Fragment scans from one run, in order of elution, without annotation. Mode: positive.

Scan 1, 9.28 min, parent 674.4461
Peak m/z            relative abundance
323.0740            999
305.0659            692
379.1395            619
407.2006            558
277.0730            350
435.2012            341
295.0814            213
351.1418            181
380.1461            170
279.1236            160
671.4628            150
512.4328            141
324.0788            135
249.0695            133
389.1891            120
412.3642            120
381.1483            118
365.1410            117

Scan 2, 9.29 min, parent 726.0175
Peak m/z            relative abundance
117.0905            999
175.1322            898
233.1739            865
505.3323            623
186.1228            571
563.3768            543
447.2906            485
389.2507            448
291.2146            392
115.0745            389
157.1019            338
157.1209            330
244.1660            314
621.4152            286
273.1855            253
679.4604            247
215.1430            229
726.0145            210

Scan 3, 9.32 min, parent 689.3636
Peak m/z            relative abundance
689.3629            999
479.2591            449
497.2738            274
423.1958            260
687.5022            241
197.0090            170
498.2725            165
271.0815            148
480.2668            115
633.2927            109
401.2224            95
337.1024            92
481.2584            80
215.0134            77
395.1988            74
380.7328            70
687.1219            68
685.4540            67

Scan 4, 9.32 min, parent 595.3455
Peak m/z            relative abundance
595.3437            999
199.1326            134
539.2845            123
540.2800            74
109.1000            53
593.3908            47
466.2224            46
261.1309            45
593.4465            45
310.3061            41
171.1089            35
237.1965            35
265.1788            33
593.3320            33
483.2231            33
201.1458            32
453.3611            30
319.1865            30

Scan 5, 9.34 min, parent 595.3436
Peak m/z            relative abundance
595.3450            999
539.2753            232
199.1299            155
593.4460            98
483.2175            92
465.2087            52
240.0215            46
109.1024            40
309.2799            39
592.3734            37
351.2136            37
541.2883            36
137.1336            34
153.1264            32
592.4158            32
133.0827            32
443.3259            30
111.1091            30

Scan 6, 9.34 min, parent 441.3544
Peak m/z            relative abundance
441.3533            999
438.3393            225
425.3375            199
235.1484            129
439.3551            121
424.3347            118
426.3511            100
135.1152            99
255.1757            97
227.1582            96
383.3295            92
161.0576            91
109.0632            86
203.1387            86
217.1609            83
245.1394            83
97.1051             82
311.2304            80

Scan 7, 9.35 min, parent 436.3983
Peak m/z            relative abundance
121.1041            999
402.3269            805
201.1336            775
236.1193            716
383.3195            716
159.1144            708
155.0855            693
207.1308            679
388.2724            671
259.2414            663
340.2793            649
433.3002            649
109.0951            641
188.1152            641
217.2069            611
253.1634            611
295.1995            611
227.1172            552

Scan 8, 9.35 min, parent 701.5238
Peak m/z            relative abundance
540.4592            999
233.1726            388
184.0723            379
339.2883            257
541.4638            195
522.4402            149
157.1252            128
337.1018            127
621.4196            107
505.3318            101
364.2574            96
340.2837            95
465.3311            92
133.0850            90
563.3707            87
699.4659            87
698.5047            84
229.0333            83

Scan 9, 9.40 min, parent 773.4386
Peak m/z            relative abundance
459.3230            999
184.0721            394
460.3256            307
337.1054            240
383.0266            70
461.3251            58
339.2832            53
365.0089            47
338.1111            47
227.1209            36
495.1651            35
185.0795            34
146.9870            31
756.5552            29
421.0762            27
382.9781            27
79.0568             26
223.0520            26

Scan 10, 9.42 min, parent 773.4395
Peak m/z            relative abundance
459.3216            999
184.0717            697
337.1034            518
460.3253            261
599.4948            132
338.1089            82
185.0791            75
770.5024            73
186.0809            64
758.5559            64
339.0371            61
438.3326            60
458.3132            59
713.4277            56
115.0781            55
477.3361            53
508.7640            50
221.0465            48

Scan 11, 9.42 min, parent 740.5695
Peak m/z            relative abundance
184.0723            999
311.2917            519
260.2359            300
185.0764            267
186.0776            197
243.2070            165
312.2978            154
396.3521            118
261.2413            117
737.4959            105
278.2466            103
184.1065            79
544.4886            74
560.4804            74
81.0713             73
301.1580            73
379.3575            72
681.4821            65

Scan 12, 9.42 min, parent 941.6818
Peak m/z            relative abundance
505.3464            999
459.3227            335
506.3541            201
283.2573            163
507.3526            151
460.3236            115
365.1373            76
143.1089            66
213.2207            66
369.2355            66
252.8780            59
271.2731            59
284.2666            57
939.6801            55
152.1069            51
417.3066            51
283.1703            48
938.4935            47

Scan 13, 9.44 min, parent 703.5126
Peak m/z            relative abundance
233.1732            999
339.2894            860
701.5120            824
175.1316            741
424.1333            719
367.0676            700
423.1318            586
365.1338            495
540.4614            486
184.0741            412
340.2915            408
425.1572            394
447.2834            390
321.0662            381
117.0919            321
368.0663            304
369.0788            295
555.2776            284

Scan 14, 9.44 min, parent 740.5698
Peak m/z            relative abundance
184.0716            999
185.0738            240
740.5671            143
186.0721            138
260.2349            138
736.5742            122
337.1047            116
177.1103            113
197.1555            109
505.3435            104
278.2411            101
603.5296            97
424.3361            96
441.3759            90
328.3078            85
738.5635            78
371.2369            76
383.0671            76

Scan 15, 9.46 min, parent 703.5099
Peak m/z            relative abundance
184.0716            999
175.1342            900
701.5128            830
117.0905            763
339.2896            690
389.2497            627
321.0569            595
425.1427            586
377.1262            556
233.1776            532
505.3363            519
367.0695            515
701.4006            471
701.3552            467
679.4706            452
351.0656            445
368.0696            433
540.4579            391

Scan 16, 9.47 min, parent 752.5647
Peak m/z            relative abundance
697.4765            999
117.0888            739
573.4841            604
175.1333            535
233.1726            482
361.2705            371
186.1273            272
234.1819            256
505.3323            240
750.5440            240
273.1869            238
445.2933            238
585.4012            235
215.1406            229
146.9839            225
389.2488            222
390.2528            215
749.4303            208

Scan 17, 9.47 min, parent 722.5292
Peak m/z            relative abundance
233.1724            999
251.1811            940
184.0730            910
720.5838            870
542.4714            736
719.4970            733
157.1204            673
361.2699            618
621.3220            603
291.2358            577
115.0748            566
722.5361            537
212.1354            511
465.3374            485
175.1367            470
562.3505            463
185.1161            455
407.2981            455

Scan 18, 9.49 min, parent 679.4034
Peak m/z            relative abundance
365.1331            999
679.4055            841
337.1056            311
677.3901            259
338.1061            181
321.0620            175
677.4434            172
133.0852            139
366.1351            134
623.3333            121
261.2105            113
677.5698            97
335.1325            89
676.4502            89
137.1084            88
321.1383            88
385.1562            87
239.2820            86

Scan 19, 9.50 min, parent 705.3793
Peak m/z            relative abundance
705.3800            999
184.0734            260
361.1613            218
476.2357            192
563.3693            176
621.4138            157
505.3332            144
365.1353            142
389.2545            108
679.4539            105
703.4689            91
703.5292            86
409.2641            80
447.1961            79
651.3359            68
429.7844            66
108.0848            63
117.0895            62

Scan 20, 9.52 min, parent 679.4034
Peak m/z            relative abundance
365.1336            999
679.4032            627
337.1019            230
677.3853            162
567.2802            135
677.4946            128
677.4536            125
171.2062            121
549.2674            99
367.1432            97
617.6245            87
121.0640            85
210.1172            83
355.2732            81
555.2830            79
548.5110            78
132.9862            74
677.5551            74

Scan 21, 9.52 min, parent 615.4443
Peak m/z            relative abundance
615.4459            999
613.4609            415
261.1295            166
309.2771            81
335.2174            80
189.1110            67
89.0570             64
312.2891            61
111.1159            57
291.1922            57
190.1635            55
140.9010            54
283.2570            54
311.2950            53
333.2354            52
427.3567            52
319.1788            52
108.0914            49

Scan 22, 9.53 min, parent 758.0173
Peak m/z            relative abundance
184.0727            999
758.0167            128
697.4768            114
185.0755            52
755.5587            51
117.0905            42
698.4789            36
389.2507            35
186.1245            33
175.1313            33
573.4788            32
215.1432            31
233.1731            30
505.3263            29
447.2867            25
737.5002            24
244.1663            24
273.1825            21

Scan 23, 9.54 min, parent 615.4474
Peak m/z            relative abundance
615.4434            999
613.4767            229
279.1953            120
116.1309            118
181.1222            107
613.4108            94
125.0937            93
425.3410            89
567.5475            84
309.2800            82
426.3367            82
89.0611             80
143.1105            80
134.0464            79
141.1344            79
319.2216            79
217.1188            78
315.1653            77

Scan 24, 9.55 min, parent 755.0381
Peak m/z            relative abundance
175.1329            999
233.1740            974
697.4766            959
117.0905            788
447.2912            564
186.1232            404
291.2140            388
146.9811            319
679.4611            283
698.4708            279
273.1853            276
349.2569            249
115.0748            245
755.0375            244
244.1637            239
184.0729            233
389.2568            227
157.1221            215

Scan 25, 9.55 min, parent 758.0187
Peak m/z            relative abundance
184.0720            999
758.0172            176
697.4736            165
186.1232            83
573.4837            67
175.1311            64
233.1726            61
185.0761            58
755.5440            56
447.2907            55
698.4814            50
505.3337            49
389.2508            46
244.1633            40
146.9812            40
117.0908            39
621.4138            38
291.2174            32

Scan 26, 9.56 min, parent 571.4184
Peak m/z            relative abundance
571.4156            999
569.4371            284
309.2794            127
217.1054            99
164.1140            75
313.2957            69
441.3323            69
327.2082            68
91.0688             66
131.0719            65
201.1747            64
537.3409            64
149.0967            63
117.0694            62
145.0977            61
127.0798            60
138.0996            60
161.1235            60

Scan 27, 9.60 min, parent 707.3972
Peak m/z            relative abundance
707.3966            999
651.3297            153
705.4561            75
447.2979            39
705.3832            34
295.0069            30
652.3542            29
365.1344            28
249.0020            28
577.2510            27
297.0133            24
633.3205            23
369.0864            23
337.1022            22
505.3372            22
296.0067            22
321.2362            21
438.2933            21

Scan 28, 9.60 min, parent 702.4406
Peak m/z            relative abundance
295.0074            999
313.0172            644
369.0839            184
223.0223            170
249.0023            162
267.0107            126
425.1450            109
351.0733            83
314.0208            72
370.0849            72
117.0922            71
296.0089            66
276.9984            66
251.0223            57
447.2951            48
233.1789            45
505.3338            45
563.3659            45

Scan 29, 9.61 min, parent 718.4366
Peak m/z            relative abundance
423.2005            999
237.0031            689
367.1358            591
337.0996            536
293.0651            499
323.1448            433
531.3724            427
283.0120            375
339.0687            369
184.0719            355
525.2695            350
497.2735            330
264.9972            328
311.0038            315
321.0618            274
339.1437            270
311.0822            266
255.0148            264

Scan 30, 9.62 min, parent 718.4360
Peak m/z            relative abundance
264.9968            999
525.2693            775
423.2033            698
367.1371            672
283.0043            643
227.1287            511
311.0759            483
293.0687            464
184.0749            409
339.0751            391
339.1407            322
236.9992            301
715.5423            285
255.0089            265
337.1017            238
498.2849            215
211.0894            202
531.3768            198

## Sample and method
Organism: Homo sapiens
Instrument: maXis
Study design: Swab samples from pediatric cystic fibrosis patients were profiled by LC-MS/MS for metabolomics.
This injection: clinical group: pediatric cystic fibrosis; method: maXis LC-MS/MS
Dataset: Pediatric CF samples
Keywords: Cystic fibrosis, pediatric
